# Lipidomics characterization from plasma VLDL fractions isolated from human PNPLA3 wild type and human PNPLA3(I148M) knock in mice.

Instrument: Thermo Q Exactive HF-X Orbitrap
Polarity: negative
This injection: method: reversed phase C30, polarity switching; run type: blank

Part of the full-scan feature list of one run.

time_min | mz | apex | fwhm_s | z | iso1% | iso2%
1.27 | 248.9051 | 3.8e5 | 5 | - | - | -
1.30 | 209.0946 | 4.2e5 | 9 | - | - | -
1.31 | 536.9751 | 6.1e5 | 8 | 1 | 16 | 42
1.39 | 237.1261 | 3.2e5 | 10 | - | - | -
1.40 | 293.1762 | 8.9e5 | 9 | 1 | 21 | -
1.40 | 248.9026 | 5.1e5 | 4 | - | - | -
1.49 | 249.0454 | 5.4e5 | 4 | - | - | -
1.54 | 248.9012 | 6.1e5 | 4 | - | - | -
1.54 | 249.0497 | 3.8e5 | 4 | - | - | -
1.64 | 297.1533 | 3.4e5 | 8 | 1 | 15 | -
1.67 | 357.0622 | 5.4e5 | 7 | 1 | 14 | -
1.67 | 383.0779 | 4.5e5 | 6 | 1 | 21 | -
1.70 | 249.0442 | 6.6e5 | 19 | - | - | -
1.76 | 350.8674 | 1.8e6 | 256 | - | - | -
1.76 | 221.8005 | 5.4e5 | 67 | - | - | -
1.76 | 339.9044 | 3.8e5 | 233 | - | - | -
1.78 | 348.8699 | 9.8e6 | 233 | - | - | -
1.78 | 356.9011 | 6.9e6 | 233 | - | - | -
1.78 | 212.8816 | 6.8e5 | 170 | - | - | -
1.79 | 312.9111 | 3.1e6 | 232 | 1 | 2 | -
1.79 | 223.7980 | 6.5e5 | 126 | - | - | -
1.79 | 424.8886 | 5.7e5 | 64 | - | - | -
1.79 | 225.7956 | 4.1e5 | 71 | - | - | -
1.94 | 248.7309 | 3.0e5 | 6 | - | - | -
1.95 | 311.1690 | 7.0e5 | 16 | 1 | 17 | -
2.15 | 357.0623 | 4.3e5 | 6 | 1 | 17 | -
2.16 | 346.8722 | 1.3e7 | 234 | - | - | -
2.16 | 358.8992 | 2.9e6 | 233 | - | - | -
2.16 | 371.8764 | 3.0e5 | 211 | - | - | -
2.18 | 314.9093 | 1.3e6 | 228 | - | - | -
2.18 | 369.8784 | 6.7e5 | 256 | - | - | -
2.24 | 249.0410 | 3.1e5 | 17 | - | - | -
2.28 | 378.9329 | 3.4e5 | 162 | - | - | -
2.31 | 248.9053 | 4.3e5 | 17 | - | - | -
2.37 | 325.1846 | 4.2e5 | 20 | - | - | -
2.46 | 248.9049 | 4.5e5 | 5 | - | - | -
2.61 | 249.0060 | 3.0e5 | 4 | - | - | -
2.83 | 248.9059 | 3.6e5 | 9 | - | - | -
2.89 | 1633.9508 | 4.3e5 | 20 | 1 | 31 | -
2.89 | 1733.9442 | 4.2e5 | 4 | - | - | -
2.89 | 1533.9566 | 3.9e5 | 4 | - | - | -
2.92 | 357.0623 | 4.4e5 | 6 | 1 | 18 | -
2.93 | 383.0779 | 3.1e5 | 8 | 1 | 19 | -
3.10 | 248.8983 | 6.6e5 | 29 | - | - | -
3.16 | 337.9064 | 7.5e5 | 364 | - | - | -
3.23 | 383.0781 | 3.3e5 | 7 | - | - | -
3.29 | 248.9052 | 4.6e5 | 12 | - | - | -
3.31 | 249.0414 | 4.5e5 | 13 | - | - | -
3.44 | 249.0407 | 3.0e5 | 14 | - | - | -
3.53 | 248.8972 | 5.8e5 | 6 | - | - | -
3.53 | 357.0624 | 5.6e5 | 4 | - | - | -
3.53 | 383.0780 | 4.3e5 | 4 | - | - | -
3.66 | 248.9449 | 3.1e5 | 8 | - | - | -
3.76 | 249.0020 | 3.0e5 | 32 | - | - | -
3.78 | 560.8764 | 2.9e6 | 262 | - | - | -
3.78 | 562.8746 | 1.2e6 | 257 | - | - | -
3.78 | 312.9194 | 8.1e5 | 4 | - | - | -
3.78 | 1865.9344 | 6.8e5 | 12 | - | - | -
3.78 | 248.9407 | 3.0e5 | 39 | - | - | -
3.84 | 357.0624 | 4.4e5 | 6 | - | - | -
3.85 | 383.0779 | 3.3e5 | 6 | 1 | 23 | -
3.97 | 248.9039 | 6.9e5 | 14 | - | - | -
4.02 | 357.0623 | 4.0e5 | 6 | 1 | 24 | -
4.02 | 383.0780 | 3.1e5 | 7 | - | - | -
4.19 | 248.8967 | 4.2e5 | 13 | - | - | -
4.27 | 248.9407 | 3.1e5 | 25 | - | - | -
4.30 | 249.0419 | 5.6e5 | 32 | - | - | -
4.36 | 249.0018 | 3.1e5 | 33 | - | - | -
4.50 | 248.9399 | 3.0e5 | 5 | - | - | -
4.56 | 248.9538 | 4.2e5 | 7 | - | - | -
4.62 | 249.0062 | 3.0e5 | 26 | - | - | -
4.77 | 312.9193 | 1.8e6 | 4 | - | - | -
4.80 | 248.9537 | 4.2e5 | 11 | - | - | -
4.87 | 352.2862 | 2.5e6 | 9 | 1 | 22 | 4
4.89 | 248.9447 | 3.2e5 | 27 | - | - | -
4.92 | 249.0021 | 3.0e5 | 9 | - | - | -
4.93 | 248.8973 | 6.1e5 | 22 | - | - | -
4.99 | 357.0624 | 5.3e5 | 6 | 1 | 29 | -
4.99 | 383.0779 | 3.6e5 | 8 | 1 | 27 | -
5.01 | 1965.9211 | 3.3e5 | 12 | - | - | -
5.10 | 312.9194 | 1.9e6 | 4 | - | - | -
5.24 | 248.9044 | 7.5e5 | 9 | - | - | -
5.26 | 249.0413 | 4.6e5 | 10 | - | - | -
5.27 | 1305.9530 | 3.5e5 | 7 | - | - | -
5.27 | 1205.9612 | 3.1e5 | 8 | - | - | -
5.35 | 357.0624 | 4.2e5 | 4 | - | - | -
5.35 | 383.0782 | 3.1e5 | 5 | - | - | -
5.36 | 249.0057 | 3.3e5 | 15 | - | - | -
5.47 | 312.9194 | 1.1e6 | 5 | - | - | -
5.58 | 249.0487 | 8.1e5 | 7 | - | - | -
5.67 | 357.0623 | 6.6e5 | 4 | - | - | -
5.67 | 383.0781 | 4.4e5 | 4 | - | - | -
5.73 | 249.0412 | 4.0e5 | 17 | - | - | -
5.78 | 248.8970 | 5.6e5 | 16 | - | - | -
5.88 | 1305.9546 | 3.0e5 | 5 | - | - | -
5.89 | 248.9049 | 6.3e5 | 12 | - | - | -
5.94 | 248.9009 | 9.4e5 | 261 | - | - | -
5.94 | 312.9195 | 8.2e5 | 5 | - | - | -
5.98 | 357.0625 | 4.1e5 | 5 | - | - | -
6.01 | 1665.9526 | 6.4e6 | 4 | 1 | 34 | 8
